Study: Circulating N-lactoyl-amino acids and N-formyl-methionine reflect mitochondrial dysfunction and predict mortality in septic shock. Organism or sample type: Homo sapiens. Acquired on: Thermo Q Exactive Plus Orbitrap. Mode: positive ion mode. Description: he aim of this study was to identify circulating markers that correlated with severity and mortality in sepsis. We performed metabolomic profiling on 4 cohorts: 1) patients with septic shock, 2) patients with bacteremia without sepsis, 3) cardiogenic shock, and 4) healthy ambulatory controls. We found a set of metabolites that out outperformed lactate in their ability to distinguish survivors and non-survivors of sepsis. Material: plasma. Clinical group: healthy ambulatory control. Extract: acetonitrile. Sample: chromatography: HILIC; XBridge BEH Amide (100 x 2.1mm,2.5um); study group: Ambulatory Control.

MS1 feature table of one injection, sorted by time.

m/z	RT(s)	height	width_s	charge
114.066	731	1.8e5	12	-
215.016	761	3.9e5	173	-
118.086	778	1.1e6	15	-
142.948	778	4.6e5	53	-
168.096	782	7.9e4	502	-
209.073	792	3.9e4	97	-
85.029	795	4.0e4	96	-
118.086	796	1.2e6	24	-
119.086	796	1.8e5	144	-
101.017	796	6.5e4	185	-
132.075	796	4.8e4	137	-
210.061	799	6.2e4	85	-
198.944	803	2.8e5	117	-
74.060	804	1.9e5	409	-
76.039	807	3.9e4	134	-
276.921	808	8.4e4	195	-
288.196	808	5.1e4	131	-
230.990	810	5.8e4	138	-
176.962	811	2.7e5	117	-
254.939	815	5.7e4	168	-
137.133	815	4.6e4	102	-
103.050	819	5.1e4	260	-
144.066	820	7.0e4	388	-
186.107	820	4.6e4	105	-
84.045	825	4.0e5	180	-
124.039	827	7.2e4	189	-
118.050	827	6.3e4	120	-
190.108	831	4.4e4	215	-
180.087	832	9.4e4	187	-
122.060	832	4.6e4	119	-
81.070	832	4.0e4	122	-
274.932	833	1.1e5	80	-
290.906	833	6.9e4	85	-
224.965	834	1.1e5	74	-
203.053	840	5.6e4	101	-
262.077	840	4.4e4	60	-
256.973	840	4.2e4	45	-
161.024	841	3.8e5	68	-
214.090	841	2.9e5	103	-
210.988	841	6.7e4	82	-
254.975	842	3.3e5	80	-
126.055	842	1.1e5	143	-
209.990	842	9.6e4	78	-
168.998	842	9.3e4	67	-
106.069	842	6.3e4	176	-
208.991	844	1.0e6	75	-
135.081	844	2.1e5	152	1
96.995	844	6.2e4	70	-
108.045	844	5.5e4	151	-
88.039	844	5.4e4	108	-
318.939	845	1.8e5	30	-
174.973	845	9.8e4	70	-
501.199	845	6.2e4	69	-
286.968	845	4.8e4	34	-
113.060	845	4.2e4	106	-
165.055	845	4.2e4	8	-
154.061	845	4.0e4	38	-
88.058	846	1.2e5	110	-
382.200	846	9.7e4	59	-
317.173	846	7.5e4	9	-
317.943	846	4.7e4	29	-
340.248	846	4.5e4	7	-
311.163	846	4.3e4	35	-
528.199	846	4.1e4	76	-
333.146	846	4.0e4	10	-
295.191	848	1.3e5	7	-
240.000	848	1.3e5	52	1
247.040	848	6.7e4	39	-
101.060	848	5.1e4	111	-
143.070	848	4.3e4	87	-
231.066	849	4.0e5	34	1
189.058	849	3.3e5	18	1
191.074	849	3.2e5	33	1
199.009	849	1.5e5	71	-
313.983	849	1.5e5	34	-
259.061	849	1.1e5	59	-
167.037	849	9.8e4	18	-
240.998	849	8.5e4	59	-
134.118	849	8.4e4	27	-
409.200	849	8.2e4	18	-
245.024	849	7.1e4	29	-
100.051	849	5.4e4	156	-
229.051	850	5.1e5	22	1
194.118	850	3.9e5	16	1
165.022	850	1.4e5	33	-
338.163	850	6.9e4	33	-
299.258	853	6.9e4	5	-
202.108	853	6.0e4	22	-
172.133	854	1.7e5	8	-
185.081	854	1.0e5	16	-
217.107	854	9.9e4	14	-
126.066	854	9.2e4	26	-
223.064	854	8.1e4	10	-
108.056	854	7.8e4	19	-
197.989	854	7.2e4	43	-
186.149	854	6.4e4	8	-
109.101	854	6.0e4	13	-
192.088	854	5.9e4	20	-
136.076	854	5.5e4	207	-
155.107	854	5.3e4	10	-
127.075	854	4.5e4	124	-
110.060	854	4.0e4	196	-
114.092	855	4.8e5	289	-
122.071	855	2.2e5	13	-
316.188	855	2.2e5	6	-
339.264	855	2.1e5	5	1
200.165	855	1.2e5	6	-
288.004	855	8.2e4	48	-
149.082	855	7.8e4	14	-
220.133	855	7.5e4	6	-
159.067	855	4.4e4	10	-
297.083	855	4.2e4	8	-
161.081	855	4.0e4	76	-
120.056	857	2.6e5	14	-
329.005	857	1.5e5	8	-
327.008	857	1.4e5	8	-
214.180	857	1.4e5	6	-
399.251	857	8.7e4	8	-
143.118	857	7.1e4	13	-
173.082	857	7.0e4	12	-
137.071	857	6.5e4	17	-
294.207	857	6.4e4	6	-
135.067	857	6.0e4	17	-
199.169	857	5.8e4	10	-
95.086	857	5.6e4	22	-
163.075	857	5.4e4	9	-
354.285	857	5.4e4	5	-
332.162	857	5.3e4	6	-
98.984	857	5.0e4	8	-
331.002	857	4.9e4	5	-
227.176	857	4.8e4	12	-
136.087	857	4.7e4	17	-
228.196	858	3.0e5	8	1
174.078	858	1.0e5	12	-
158.154	858	6.1e4	9	-
149.024	859	5.2e5	10	1
279.159	859	2.6e5	8	1
415.212	859	1.4e5	8	1
134.071	859	1.4e5	16	-
432.238	859	1.1e5	8	1
258.243	859	7.3e4	9	-
473.265	859	5.4e4	6	-
179.118	859	4.5e4	10	-
290.269	861	8.6e5	8	1
313.144	861	5.3e5	10	1
91.054	861	2.1e5	13	-
205.086	861	1.4e5	9	-
288.254	861	1.2e5	9	-
262.238	861	1.1e5	9	-
353.266	861	6.9e4	6	-
148.087	861	4.6e4	19	-
358.201	861	4.5e4	9	-
218.937	861	3.9e4	171	-
256.264	862	1.6e5	8	1
282.279	862	1.2e5	8	-
318.300	862	8.5e4	8	-
217.083	862	4.9e4	16	-
110.071	863	2.7e5	65	-
111.067	863	4.1e4	31	-
125.108	865	1.7e5	8	-
128.107	865	1.0e5	39	-
381.298	865	5.2e4	9	-
281.049	866	3.9e5	56	-
430.162	866	1.6e5	78	-
142.123	866	1.1e5	19	-
297.023	866	8.3e4	56	-
375.099	866	7.3e4	73	-
230.248	866	5.3e4	6	-
278.903	866	5.0e4	158	-
302.940	866	4.6e4	61	-
361.020	866	4.4e4	47	-
198.185	866	4.2e4	13	-
309.986	866	4.0e4	39	-
258.279	867	9.9e4	9	-
172.170	867	7.5e4	6	-
156.139	867	5.3e4	17	-
122.097	868	6.1e5	8	1
263.056	871	2.0e5	78	-
274.274	871	1.9e5	6	-
242.973	871	5.7e4	36	-
353.027	871	3.9e4	40	-
246.243	872	3.0e5	6	1
263.038	872	1.5e5	49	-
261.077	872	1.2e5	64	-
337.049	872	4.9e4	34	-
339.038	874	1.2e5	41	1
457.161	874	6.6e4	74	-
316.979	874	5.5e4	73	-
224.095	875	1.6e5	57	-
218.212	875	6.0e4	6	-
277.072	875	5.5e4	65	-
139.123	876	1.1e5	8	-
346.311	880	9.9e4	6	-
216.100	880	5.1e4	13	-
304.300	881	1.4e5	8	1
348.326	881	1.1e5	6	-
315.068	881	1.0e5	35	1
219.175	881	4.8e4	6	-
332.331	881	4.7e4	12	-
396.916	883	1.1e5	48	1
